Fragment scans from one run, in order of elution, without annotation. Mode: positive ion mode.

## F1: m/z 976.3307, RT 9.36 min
**Dominant (30-100%)** 976.3373
**Intermediate (5-30%)** 88.1131 894.7394 911.4835
**Minor (0-5%)** 913.4079 916.3835 923.5325 941.7390 959.7908 959.8149

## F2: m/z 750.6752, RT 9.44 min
**Dominant (30-100%)** 750.6669
**Intermediate (5-30%)** 88.1135 549.4847
**Minor (0-5%)** 451.3767 453.3920 477.3915 479.4087 493.4231 505.4232 521.4532

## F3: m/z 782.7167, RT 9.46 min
**Dominant (30-100%)** 782.7094
**Intermediate (5-30%)** 88.1132 184.0730 551.5015 579.5300 599.5110 723.4919 747.6201
**Minor (0-5%)** 523.4658 747.6578

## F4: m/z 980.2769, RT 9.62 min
**Dominant (30-100%)** 980.2735
**Intermediate (5-30%)** 281.0514 355.0693 429.0886 503.1069
**Minor (0-5%)** 221.0847 341.0183 415.0353 963.2484 963.7232

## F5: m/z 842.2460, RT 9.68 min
**Dominant (30-100%)** 545.4539 547.4718 571.4700 599.5004 825.6948
**Intermediate (5-30%)** 543.4428 573.4858 597.4879 807.6876 842.2409

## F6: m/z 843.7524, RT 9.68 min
**Dominant (30-100%)** 545.4558 546.4588 548.4755 572.4752 600.5054 826.6992
**Intermediate (5-30%)** 547.4719 571.4717 598.4902 599.5027

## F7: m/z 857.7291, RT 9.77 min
**Dominant (30-100%)** 857.7241
**Intermediate (5-30%)** 772.6494
**Minor (0-5%)** 59.0624 571.4771 579.4866 602.5208 762.5209 774.5511 792.5685 840.7064

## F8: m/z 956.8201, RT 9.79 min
**Dominant (30-100%)** 874.6939
**Intermediate (5-30%)** 88.1122 798.6636 871.6802 898.6860 898.7123
**Minor (0-5%)** 611.4818 623.4926 873.7216 939.7568

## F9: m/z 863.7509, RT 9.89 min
**Dominant (30-100%)** 551.5039 552.5068
**Intermediate (5-30%)** 88.1132 197.0814 590.4806 846.7263
**Minor (0-5%)** 550.4937 576.5071 578.5170 589.4813

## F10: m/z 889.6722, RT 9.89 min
**Dominant (30-100%)** 577.5170 578.5204 872.7388
**Intermediate (5-30%)** 88.1139 575.4985 576.5046 601.5173 602.5186 604.5337
**Minor (0-5%)** 616.4963

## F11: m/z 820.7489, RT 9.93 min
**Dominant (30-100%)** 521.4487 523.4665 524.4750 525.4771 546.4593 547.4624 574.4901 575.4968 577.5115 803.6981

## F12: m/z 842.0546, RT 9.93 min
**Dominant (30-100%)** 523.4796 546.4668 575.5205 824.7624
**Intermediate (5-30%)** 88.1118 102.1263 545.4643 574.5043

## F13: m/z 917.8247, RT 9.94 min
**Dominant (30-100%)** 355.0706 371.1030 604.5365 605.5419 606.5417 900.7578
**Intermediate (5-30%)** 357.0673 372.1018 373.1001 849.7032

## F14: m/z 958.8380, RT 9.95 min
**Dominant (30-100%)** 876.7118 958.8383
**Intermediate (5-30%)** 88.1137 900.7147
**Minor (0-5%)** 625.5200 630.6271 649.5094 873.6934 875.7107 941.7612

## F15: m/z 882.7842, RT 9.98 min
**Dominant (30-100%)** 561.4864 585.4837 864.8119 865.7202
**Intermediate (5-30%)** 197.0804 549.4881 587.4982 589.5153 597.4862 623.5026

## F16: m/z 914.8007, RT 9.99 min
**Dominant (30-100%)** 603.5333 914.7885
**Intermediate (5-30%)** 88.1135 615.4970 897.7513
**Minor (0-5%)** 339.2891 577.5181 601.5160 605.5490 879.7416

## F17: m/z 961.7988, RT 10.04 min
**Dominant (30-100%)** 961.7933
**Intermediate (5-30%)** 876.7093 901.7128 903.7241
**Minor (0-5%)** 59.0631 875.7239 902.6921 926.7850 926.8250 944.8070

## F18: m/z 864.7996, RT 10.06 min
**Dominant (30-100%)** 88.1137 864.7897
**Intermediate (5-30%)** 551.5054 577.5201
**Minor (0-5%)** 549.4891 584.4812 591.5042 605.5522 622.4927 847.7404

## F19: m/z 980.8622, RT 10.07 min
**Dominant (30-100%)** 980.8604
**Intermediate (5-30%)** 102.1283 963.7288
**Minor (0-5%)** 100.1129 291.2287 655.4868 945.8186

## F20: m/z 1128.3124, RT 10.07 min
**Dominant (30-100%)** 1128.3140
**Intermediate (5-30%)** 355.0706 429.0887
**Minor (0-5%)** 221.0845 281.0508 295.1016 341.0182 503.1076 577.1260 1111.2854

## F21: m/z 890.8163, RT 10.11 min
**Dominant (30-100%)** 88.1131 890.8091
**Intermediate (5-30%)** 575.5021 577.5194 603.5363 873.7444
**Minor (0-5%)** 591.4982 605.5505 617.5134 887.9698

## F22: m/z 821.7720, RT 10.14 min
**Dominant (30-100%)** 522.4601 523.4724 524.4761 547.4729 548.4757 550.4918 575.5029 576.5071 578.5231
**Intermediate (5-30%)** 521.4570

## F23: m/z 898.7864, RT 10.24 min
**Dominant (30-100%)** 575.4996 599.4980 601.5136 603.5284 625.5146 881.7525 898.7794
**Intermediate (5-30%)** 261.2208 339.2887 863.7444

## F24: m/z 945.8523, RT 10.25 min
**Dominant (30-100%)** 945.8621
**Intermediate (5-30%)** 88.1131 102.1286
**Minor (0-5%)** 89.1170 103.1318 634.5859 663.4266 877.7262 903.7527 942.6847

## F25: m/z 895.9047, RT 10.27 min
**Dominant (30-100%)** 88.1133
**Intermediate (5-30%)** 89.1154 578.5186 579.5272 580.5294 592.8338 607.8632 827.7047 830.6542 860.7089

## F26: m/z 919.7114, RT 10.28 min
**Dominant (30-100%)** 919.7109
**Intermediate (5-30%)** 88.1130
**Minor (0-5%)** 89.1162 576.5057 578.5162 603.5287 604.5374 902.7854 904.7419

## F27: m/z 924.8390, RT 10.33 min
**Dominant (30-100%)** 575.5048 577.5190 601.5198 603.5341 625.5186 627.5347 651.5344 907.7734
**Intermediate (5-30%)** 313.2575 339.2912

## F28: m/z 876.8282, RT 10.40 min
**Dominant (30-100%)** 575.5029 576.5063 577.5103 578.5212 579.5246 601.5195 602.5220 603.5249 859.7665
**Intermediate (5-30%)** 605.5408

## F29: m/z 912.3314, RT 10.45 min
**Dominant (30-100%)** 591.5350 607.8546 608.8610 609.8681 894.8611
**Intermediate (5-30%)** 610.8730 611.8802 613.5189 625.5164 895.7786

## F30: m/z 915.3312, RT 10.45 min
**Dominant (30-100%)** 915.3331
**Intermediate (5-30%)** 610.8731 611.8790 612.8866 613.8887
**Minor (0-5%)** 592.5345 593.5403 609.8655 615.5342 896.8676

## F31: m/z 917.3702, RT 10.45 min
**Dominant (30-100%)** 612.8854 613.8914
**Intermediate (5-30%)** 611.8785 614.8926

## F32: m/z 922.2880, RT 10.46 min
**Dominant (30-100%)** 575.5001 577.5192 578.5272 612.8930 615.8921 616.9179 623.5029 649.5300 905.7615
**Intermediate (5-30%)** 601.5173

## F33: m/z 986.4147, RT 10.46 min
**Dominant (30-100%)** 986.4215
**Intermediate (5-30%)** 88.1141 102.1289 103.1318
**Minor (0-5%)** 116.1415 369.3551

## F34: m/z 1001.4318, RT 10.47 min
**Dominant (30-100%)** 1001.4445
**Intermediate (5-30%)** 88.1150 102.1276 653.5415 656.5843 920.5847 932.7739 941.7247 983.8114 984.8662

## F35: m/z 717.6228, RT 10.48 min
**Dominant (30-100%)** 370.3542 371.3589 717.6254
**Intermediate (5-30%)** 369.3494 372.3612
**Minor (0-5%)** 161.1334 184.0721 395.3661 396.3727 700.5985

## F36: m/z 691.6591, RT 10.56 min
**Dominant (30-100%)** 369.3519 370.3554
**Minor (0-5%)** 135.1171 147.1171 161.1328 175.1483 233.2261 243.2115 259.2428 674.5966

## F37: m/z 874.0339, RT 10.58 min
**Dominant (30-100%)** 575.4947 576.5095 576.6068 599.5088 600.5113 856.7465 856.8471
**Intermediate (5-30%)** 574.5887 578.5202 615.6168

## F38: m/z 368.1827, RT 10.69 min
**Dominant (30-100%)** 88.1149
**Intermediate (5-30%)** 89.1076 102.1243 102.1301 130.1575 197.1098 198.1327 255.2131 265.1776 281.1125

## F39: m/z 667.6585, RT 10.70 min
**Dominant (30-100%)** 369.3502 370.3540
**Minor (0-5%)** 135.1166 147.1166 161.1320 175.1476 233.2258 243.2103 244.2136 259.2415

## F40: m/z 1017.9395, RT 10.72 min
**Dominant (30-100%)** 369.3503 1017.9324
**Minor (0-5%)** 102.1274 367.3415 647.5790 649.5934 737.6895 957.7442 959.7921 959.8176

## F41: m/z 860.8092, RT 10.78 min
**Dominant (30-100%)** 561.5167 563.5358 565.5516 587.5364 843.7740
**Intermediate (5-30%)** 537.5139 559.5059 575.5026 589.5541 601.5248

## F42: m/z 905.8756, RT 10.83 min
**Dominant (30-100%)** 603.5329 604.5363 605.5485 606.5511 608.5680
**Intermediate (5-30%)** 576.5056 607.5652 631.5623 632.5686 888.8057

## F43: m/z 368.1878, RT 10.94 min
**Dominant (30-100%)** 88.1136
**Intermediate (5-30%)** 102.1288 127.0896 186.9911 280.0962 281.1914 333.2004 351.2361 351.3242 368.1884

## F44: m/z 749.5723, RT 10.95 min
**Dominant (30-100%)** 369.3499 749.5754
**Intermediate (5-30%)** 321.2124 381.2313
**Minor (0-5%)** 147.1170 161.1306 203.1782 259.2449 386.2883 732.7778

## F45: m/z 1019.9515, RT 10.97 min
**Dominant (30-100%)** 369.3509 1019.9478
**Intermediate (5-30%)** 937.8179
**Minor (0-5%)** 161.1321 243.2109 449.4093 651.6055 731.6651 737.6934 1002.8799

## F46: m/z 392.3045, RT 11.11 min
**Dominant (30-100%)** 149.0234 150.0266
**Intermediate (5-30%)** 167.0341 168.0370 280.1622
**Minor (0-5%)** 57.0729 71.0874 113.1329 262.1520 279.1603

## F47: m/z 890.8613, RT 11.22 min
**Dominant (30-100%)** 591.5676 593.5861 617.5856
**Intermediate (5-30%)** 575.5072 589.5527 603.5347 605.5389 619.6001 645.6180 873.8331

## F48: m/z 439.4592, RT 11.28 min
**Dominant (30-100%)** 88.1146 439.4630
**Intermediate (5-30%)** 102.1297 116.1361 338.2105 352.3587 380.1745
**Minor (0-5%)** 89.1181 352.2106 352.2291

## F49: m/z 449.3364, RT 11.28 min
**Dominant (30-100%)** 59.0637 449.3394
**Intermediate (5-30%)** 102.1291
**Minor (0-5%)** 88.1160 127.0869 279.1467 323.1939 348.1906 366.1758 366.2083

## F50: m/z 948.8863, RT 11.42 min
**Dominant (30-100%)** 948.8782
**Intermediate (5-30%)** 649.5985 651.6060 675.6282
**Minor (0-5%)** 369.3496 549.4886 551.4994 577.5195 647.5944 677.6434

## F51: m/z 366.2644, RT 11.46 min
**Dominant (30-100%)** 88.1132 279.0935
**Intermediate (5-30%)** 201.0456 331.2545 366.2643
**Minor (0-5%)** 102.1304 181.0583 223.1068 282.1861 349.2947

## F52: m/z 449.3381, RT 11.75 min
**Dominant (30-100%)** 59.0625 449.3401
**Minor (0-5%)** 88.1128 102.1284 362.2185 366.2084

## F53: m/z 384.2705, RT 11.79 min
**Dominant (30-100%)** 88.1133 102.1282 255.1223 297.2276 367.2685
**Intermediate (5-30%)** 193.0863 214.1535 297.1912 311.1874 343.1314

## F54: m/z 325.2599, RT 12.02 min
**Dominant (30-100%)** 88.1131 325.2614
**Intermediate (5-30%)** 84.0819 208.1685 223.1065 238.1542 242.1865 264.9898
**Minor (0-5%)** 102.1277 196.1440

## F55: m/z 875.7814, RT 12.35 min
**Dominant (30-100%)** 875.7864
**Intermediate (5-30%)** 575.5043 576.5053 577.5188 578.5226 601.5181 602.5203
**Minor (0-5%)** 604.5383 857.6965 858.7539

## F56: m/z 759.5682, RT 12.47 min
**Dominant (30-100%)** 759.5707
**Intermediate (5-30%)** 184.0733
**Minor (0-5%)** 185.0768

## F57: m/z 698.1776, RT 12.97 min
**Dominant (30-100%)** 638.1537 698.1782
**Intermediate (5-30%)** 521.1382 594.1678 656.1665
**Minor (0-5%)** 498.1497 550.1768 579.1439

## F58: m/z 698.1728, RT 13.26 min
**Dominant (30-100%)** 638.1536 698.1778
**Intermediate (5-30%)** 521.1392 594.1662 656.1662
**Minor (0-5%)** 498.1477 579.1442

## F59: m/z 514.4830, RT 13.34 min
**Dominant (30-100%)** 88.1134 413.2670 514.4814
**Minor (0-5%)** 102.1285 116.1441 240.9467 271.9550 289.9667 301.1460 454.4289

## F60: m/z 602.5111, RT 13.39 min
**Dominant (30-100%)** 88.1133 602.5154
**Minor (0-5%)** 217.1212 384.3182 385.3192 462.8744 498.8708 525.2208 537.2355 585.3394

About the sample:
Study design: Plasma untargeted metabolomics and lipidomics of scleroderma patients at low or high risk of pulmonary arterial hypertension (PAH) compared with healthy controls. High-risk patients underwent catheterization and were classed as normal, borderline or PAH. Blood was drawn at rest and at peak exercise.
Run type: pooled QC
Method: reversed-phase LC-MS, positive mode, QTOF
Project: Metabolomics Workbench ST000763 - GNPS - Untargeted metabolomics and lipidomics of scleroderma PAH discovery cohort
